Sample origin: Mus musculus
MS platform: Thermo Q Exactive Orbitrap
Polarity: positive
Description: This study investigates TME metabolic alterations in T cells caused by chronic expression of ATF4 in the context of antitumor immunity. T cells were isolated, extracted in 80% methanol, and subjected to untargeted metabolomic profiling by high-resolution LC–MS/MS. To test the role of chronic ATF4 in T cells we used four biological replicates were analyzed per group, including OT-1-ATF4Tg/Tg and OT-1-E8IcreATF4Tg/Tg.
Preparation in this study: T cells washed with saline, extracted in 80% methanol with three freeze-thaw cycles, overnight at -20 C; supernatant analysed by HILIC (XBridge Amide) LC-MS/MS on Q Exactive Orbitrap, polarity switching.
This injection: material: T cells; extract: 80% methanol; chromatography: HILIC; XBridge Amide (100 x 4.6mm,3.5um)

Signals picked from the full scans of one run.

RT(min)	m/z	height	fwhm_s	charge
2.67	65.0193	2.0e4	20	-
2.70	145.1335	1.5e5	74	-
2.70	212.1180	4.7e4	25	-
2.70	110.0964	4.4e4	53	-
2.70	174.1025	2.8e4	14	-
2.70	106.0685	2.5e4	27	-
2.70	118.1007	2.4e4	32	-
2.76	508.3180	7.3e4	10	-
2.76	406.2326	5.1e4	8	-
2.76	387.1358	4.8e4	8	-
2.76	133.0793	2.8e4	17	-
2.79	672.3413	7.7e4	14	-
2.79	389.0943	6.0e4	7	-
2.79	403.1099	4.8e4	7	-
2.79	201.1020	2.2e4	49	-
2.81	103.1230	1.1e5	83	-
2.81	460.2933	7.6e4	7	-
2.81	373.1202	5.0e4	8	-
2.81	146.1288	4.2e4	29	-
2.81	375.0786	3.3e4	7	-
2.84	154.0973	9.4e4	130	-
2.84	132.0857	9.3e4	8	-
2.84	228.1128	5.5e4	19	-
2.84	184.1443	2.0e4	14	-
2.87	132.0968	3.9e5	42	-
2.87	695.3567	3.4e5	8	1
2.87	191.1540	1.0e5	22	-
2.87	118.0823	8.5e4	27	-
2.87	122.0636	4.6e4	85	-
2.87	793.5760	4.1e4	7	-
2.87	246.0985	2.8e4	22	-
2.87	165.0657	2.1e4	14	-
2.90	637.3021	4.7e5	7	1
2.90	704.3311	1.3e5	13	-
2.90	659.2861	1.1e5	7	-
2.90	170.1287	9.0e4	47	-
2.90	178.1337	5.2e4	24	-
2.90	179.0926	2.7e4	58	-
2.90	254.1605	2.7e4	12	-
2.90	285.1917	2.7e4	19	-
2.90	230.1860	2.6e4	58	-
2.90	227.1220	2.6e4	24	-
2.93	72.7012	1.1e5	5	-
2.93	721.5058	8.9e4	8	1
2.93	83.0631	8.2e4	5	-
2.93	342.1806	4.9e4	30	-
2.93	252.1088	3.5e4	78	-
2.93	251.1286	3.0e4	25	-
2.95	484.2542	1.9e5	7	-
2.95	132.0845	1.2e5	80	-
2.95	132.1205	1.1e5	15	-
2.95	701.4074	7.9e4	7	-
2.98	538.4443	4.0e5	7	-
2.98	663.4521	9.1e4	8	-
3.01	430.2433	4.7e5	7	-
3.01	392.2538	4.2e5	8	-
3.01	441.7881	3.9e5	8	2
3.01	784.5311	3.0e5	8	-
3.01	305.2474	2.9e5	7	-
3.01	537.5357	1.7e5	12	-
3.01	510.4879	1.4e5	10	-
3.01	297.2423	7.0e4	22	-
3.01	286.2374	6.8e4	8	-
3.04	613.4383	3.2e5	7	-
3.04	393.2440	3.2e5	10	-
3.04	361.2337	2.1e5	8	-
3.04	339.2020	1.8e5	8	-
3.04	386.2088	1.7e5	7	-
3.04	133.1080	1.5e5	10	-
3.04	236.1222	1.1e5	72	-
3.04	152.1183	1.0e5	18	-
3.04	195.1014	1.0e5	10	-
3.04	132.1130	5.6e4	20	-
3.07	394.3522	5.2e5	7	-
3.07	350.3270	3.2e5	7	-
3.07	380.3372	3.1e5	7	-
3.07	85.5022	2.8e5	7	-
3.07	554.4385	2.6e5	8	-
3.07	235.1327	1.8e5	12	-
3.07	291.1925	1.7e5	10	-
3.07	98.5708	1.6e5	8	-
3.07	764.5409	1.6e5	10	-
3.07	465.3069	1.5e5	8	-
3.09	428.3559	4.6e5	7	-
3.09	407.3013	4.4e5	10	1
3.09	226.1548	2.3e5	72	-
3.09	565.5660	2.1e5	8	-
3.09	415.2804	2.1e5	8	-
3.09	738.5265	1.9e5	7	-
3.09	413.2550	1.7e5	7	-
3.09	421.3167	1.5e5	17	-
3.09	324.2895	1.4e5	10	-
3.09	809.5624	1.2e5	17	-
3.09	212.1394	1.2e5	28	-
3.09	298.2739	1.1e5	7	-
3.09	792.5728	1.1e5	25	-
3.09	794.5872	1.0e5	12	-
3.09	449.3478	1.0e5	17	-
3.09	356.2796	8.7e4	10	-
3.09	144.1495	5.9e4	33	-
